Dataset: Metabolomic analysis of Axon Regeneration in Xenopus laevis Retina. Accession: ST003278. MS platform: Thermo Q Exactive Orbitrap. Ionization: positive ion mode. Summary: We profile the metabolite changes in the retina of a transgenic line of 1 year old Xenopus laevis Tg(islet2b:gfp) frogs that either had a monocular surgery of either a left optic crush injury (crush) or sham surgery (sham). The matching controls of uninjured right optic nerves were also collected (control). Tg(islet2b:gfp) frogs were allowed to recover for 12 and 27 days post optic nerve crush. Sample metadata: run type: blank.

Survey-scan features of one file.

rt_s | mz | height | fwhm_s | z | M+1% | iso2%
770 | 86.0969 | 5.4e4 | 3 | - | - | -
770 | 95.0608 | 3.8e4 | 8 | - | - | -
770 | 81.0453 | 3.7e4 | 4 | - | - | -
770 | 102.0917 | 3.3e4 | 5 | - | - | -
770 | 97.0764 | 2.8e4 | 4 | - | - | -
770 | 123.0792 | 2.5e4 | 4 | - | - | -
770 | 90.0918 | 2.4e4 | 4 | - | - | -
770 | 85.0766 | 2.2e4 | 4 | - | - | -
773 | 144.9820 | 9.1e5 | 10 | - | - | -
773 | 146.9802 | 4.2e5 | 10 | - | - | -
773 | 215.1252 | 3.5e5 | 7 | - | - | -
774 | 277.1137 | 7.7e5 | 3 | - | - | -
774 | 313.1980 | 5.3e5 | 11 | 1 | 15 | -
774 | 331.2085 | 5.1e5 | 27 | - | - | -
774 | 113.1075 | 4.7e5 | 7 | - | - | -
774 | 279.0837 | 4.0e5 | 3 | 1 | 19 | -
774 | 261.1305 | 1.2e5 | 8 | - | - | -
774 | 208.0391 | 1.1e5 | 3 | - | - | -
774 | 255.1563 | 6.6e4 | 4 | 1 | 13 | -
774 | 341.2657 | 6.2e4 | 4 | 1 | 19 | -
774 | 229.1408 | 5.8e4 | 8 | - | - | -
774 | 226.9512 | 5.0e4 | 4 | - | - | -
774 | 155.1177 | 4.9e4 | 4 | - | - | -
774 | 493.3129 | 4.7e4 | 8 | - | - | -
774 | 327.2501 | 4.6e4 | 8 | - | - | -
774 | 227.1251 | 3.9e4 | 4 | - | - | -
774 | 355.2814 | 3.6e4 | 4 | - | - | -
774 | 339.1292 | 3.4e4 | 4 | - | - | -
774 | 148.9933 | 3.3e4 | 4 | - | - | -
774 | 449.2867 | 3.0e4 | 8 | 1 | 26 | -
774 | 184.1443 | 2.9e4 | 4 | - | - | -
774 | 192.0616 | 2.9e4 | 6 | - | - | -
774 | 300.3256 | 2.6e4 | 12 | 1 | 24 | -
774 | 151.0351 | 2.4e4 | 7 | - | - | -
774 | 158.9640 | 2.3e4 | 4 | - | - | -
774 | 321.1305 | 2.2e4 | 5 | - | - | -
774 | 329.1720 | 2.2e4 | 11 | - | - | -
774 | 306.1599 | 2.1e4 | 8 | - | - | -
774 | 141.1021 | 2.1e4 | 4 | - | - | -
775 | 167.0126 | 5.8e4 | 6 | - | - | -
